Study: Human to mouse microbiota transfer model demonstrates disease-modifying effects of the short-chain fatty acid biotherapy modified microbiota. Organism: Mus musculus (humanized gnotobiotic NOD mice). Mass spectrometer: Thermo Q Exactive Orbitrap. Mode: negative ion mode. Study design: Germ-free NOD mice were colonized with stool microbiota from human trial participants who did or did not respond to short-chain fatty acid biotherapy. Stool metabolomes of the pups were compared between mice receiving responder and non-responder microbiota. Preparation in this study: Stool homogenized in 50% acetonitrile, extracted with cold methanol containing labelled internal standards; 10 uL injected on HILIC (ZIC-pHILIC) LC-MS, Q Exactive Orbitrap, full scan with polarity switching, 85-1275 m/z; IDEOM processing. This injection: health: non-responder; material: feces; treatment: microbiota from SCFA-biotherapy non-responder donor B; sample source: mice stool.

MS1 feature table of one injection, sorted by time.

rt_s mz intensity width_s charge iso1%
745 272.922 3.5e5 65 - -
745 533.067 2.8e5 15 - -
745 400.867 2.8e5 62 - -
745 116.080 2.4e5 14 - -
745 263.056 2.2e6 17 - -
745 216.099 1.8e6 20 - -
745 173.082 8.0e5 17 - -
745 254.078 7.3e5 28 - -
745 513.328 4.5e5 131 - -
745 315.119 3.9e5 20 - -
745 338.110 3.1e5 21 - -
746 320.099 1.2e6 33 - -
746 418.145 3.2e5 22 - -
746 185.093 3.2e5 34 - -
746 208.047 2.8e5 11 - -
746 164.072 2.6e5 6 - -
747 187.109 1.6e6 15 - -
747 278.088 1.0e6 26 - -
747 209.090 2.5e5 19 - -
748 200.056 2.2e6 24 - -
748 202.072 1.7e6 83 1 12
749 140.978 1.8e6 109 - -
749 264.060 4.3e5 18 - -
750 94.980 1.7e6 5 - -
750 150.042 5.7e5 17 - -
750 414.139 3.2e5 23 - -
751 200.068 2.1e6 19 - -
751 180.078 1.7e6 25 - -
751 228.099 1.2e6 19 - -
751 294.903 8.0e5 78 - -
751 233.103 7.5e5 46 - -
751 185.012 4.7e5 13 - -
752 401.168 9.9e5 49 - -
752 242.114 7.2e5 19 - -
752 258.061 4.5e5 62 - -
752 203.997 2.5e5 20 - -
753 136.088 8.6e5 21 - -
753 334.896 4.5e5 60 - -
753 341.146 3.4e5 21 - -
753 314.070 3.0e5 19 - -
753 197.056 2.9e5 20 - -
753 364.122 2.5e5 38 - -
754 249.005 6.0e5 16 - -
754 137.035 5.4e5 27 - -
754 346.113 4.3e5 22 - -
754 227.067 3.3e5 24 - -
754 217.035 3.1e5 20 - -
754 239.103 3.1e5 22 - -
754 242.078 2.8e5 23 - -
754 217.119 2.7e5 25 - -
754 385.161 2.7e5 60 - -
755 191.020 9.4e5 15 - -
755 243.049 8.8e5 34 - -
755 325.101 5.1e5 25 - -
755 304.049 4.6e5 13 - -
755 89.024 4.1e5 5 - -
755 243.098 2.9e5 60 - -
755 281.126 2.7e5 17 - -
755 268.924 2.6e5 30 - -
755 144.066 2.6e5 20 - -
755 210.088 2.5e5 25 - -
755 365.135 6.9e5 25 - -
755 184.061 6.1e5 21 - -
755 261.087 5.9e5 15 - -
755 244.021 3.8e5 23 - -
755 144.958 2.4e5 11 - -
756 159.041 5.5e5 16 - -
756 333.028 3.2e5 22 - -
756 155.035 3.0e5 49 - -
757 300.120 1.4e6 17 - -
757 175.072 1.2e6 25 - -
757 403.121 3.9e5 22 - -
757 276.073 3.7e5 26 - -
757 218.103 3.5e5 32 - -
757 227.000 3.2e5 8 - -
757 328.102 3.2e5 42 - -
758 321.082 1.2e6 30 1 14
758 293.109 9.7e5 18 - -
758 158.082 9.5e5 32 - -
758 314.086 7.3e5 18 - -
758 220.082 6.7e5 34 - -
758 257.078 6.6e5 32 - -
758 284.076 5.9e5 66 - -
758 234.098 4.2e5 25 - -
758 132.030 3.9e5 14 - -
758 158.046 3.7e5 25 - -
758 359.193 3.0e5 19 - -
758 206.997 2.6e5 13 - -
758 220.073 2.4e5 35 - -
759 381.139 1.3e6 22 1 21
759 120.070 7.4e5 13 - -
759 215.067 5.9e5 22 - -
759 145.983 4.4e5 74 - -
759 160.098 4.1e5 12 - -
759 312.914 2.8e5 57 - -
760 163.061 1.6e6 27 - -
760 175.061 1.3e6 25 - -
760 266.078 6.8e5 44 - -
760 320.172 6.4e5 17 - -
760 339.095 4.9e5 23 - -
760 182.013 3.4e5 12 - -
760 356.121 2.8e5 28 - -
760 194.082 2.8e5 7 - -
761 206.950 1.9e6 92 - -
761 155.002 1.8e6 14 - -
761 282.084 1.5e6 19 - -
761 168.078 1.2e6 15 - -
761 297.120 6.4e5 23 - -
761 201.077 4.3e5 22 - -
761 352.042 3.8e5 14 - -
761 287.051 3.3e5 19 - -
761 298.105 3.0e5 30 - -
761 379.150 2.6e5 15 - -
761 304.122 2.5e5 29 - -
762 373.124 5.0e5 20 - -
762 213.088 4.5e5 31 - -
762 276.139 2.5e5 12 - -
763 330.061 1.8e6 16 1 16
763 449.130 1.1e6 40 - -
763 268.083 8.5e5 34 - -
763 287.125 5.6e5 24 - -
763 252.088 4.9e5 20 - -
763 272.134 4.2e5 11 - -
763 292.166 3.6e5 18 - -
763 387.113 2.8e5 10 - -
763 339.072 2.6e5 24 - -
764 286.188 1.2e6 21 1 15
764 245.043 8.7e5 20 - -
764 202.060 4.6e5 24 - -
764 117.019 4.3e5 27 - -
764 371.098 3.3e5 22 - -
764 124.001 2.7e5 102 - -
765 94.980 1.8e6 15 - -
765 154.062 6.5e5 26 - -
765 410.045 4.8e5 53 - -
765 152.083 3.9e5 17 - -
765 185.045 3.0e5 37 - -
765 255.098 2.9e5 27 - -
765 265.041 2.7e5 16 - -
765 191.056 2.4e6 25 - -
765 178.072 2.1e6 16 1 10
765 296.100 1.9e6 25 - -
765 222.069 7.5e5 36 - -
766 203.067 2.6e6 31 1 11
766 194.043 1.2e6 30 - -
766 225.049 5.2e5 26 - -
766 89.024 4.5e5 16 - -
767 303.120 1.5e6 89 - -
767 245.066 1.3e6 40 - -
767 318.082 5.2e5 23 - -
767 299.087 4.8e5 15 - -
767 283.093 4.5e5 25 - -
767 413.130 2.8e5 44 - -
767 308.135 2.4e5 34 - -
768 196.072 9.4e5 21 - -
768 313.056 5.3e5 25 - -
768 156.078 3.3e5 15 - -
768 359.075 2.8e5 31 - -
769 94.980 1.8e6 6 - -
769 122.025 9.6e5 15 - -
769 288.122 9.0e5 46 - -
769 345.214 4.3e5 18 - -
770 218.055 3.2e5 17 - -
770 361.092 2.8e5 34 - -
771 246.061 2.9e5 20 - -
771 277.091 2.9e5 47 - -
772 162.077 8.1e5 17 - -
772 302.087 6.0e5 24 - -
772 406.074 3.8e5 53 - -
772 136.033 3.4e5 15 - -
772 267.096 3.2e5 55 - -
772 408.149 2.9e5 20 - -
772 387.224 2.8e5 12 - -
772 387.152 2.7e5 23 - -
773 315.204 5.4e5 37 - -
773 222.915 3.6e5 102 - -
774 258.182 1.3e6 19 1 16
774 156.943 9.2e5 148 - -
774 154.014 6.1e5 20 - -
774 451.328 6.0e5 117 - -
774 183.028 3.7e5 15 - -
774 159.030 3.5e5 41 - -
775 405.071 2.3e6 109 - -
775 190.072 1.4e6 23 - -
775 348.081 7.0e5 15 - -
775 281.066 6.3e5 26 - -
775 126.905 4.0e5 20 - -
775 325.078 3.4e5 16 - -
775 311.077 2.5e5 21 - -
775 357.142 2.4e5 37 - -
775 238.093 2.3e5 14 - -
775 420.234 2.3e5 15 - -
775 284.044 1.2e6 18 - -
775 232.082 1.1e6 58 - -
775 148.077 4.6e5 17 - -
775 713.472 4.2e5 25 - -
775 224.067 4.0e5 15 - -
775 85.029 2.8e5 62 - -
775 276.055 2.4e5 27 - -
776 273.121 5.7e5 16 - -
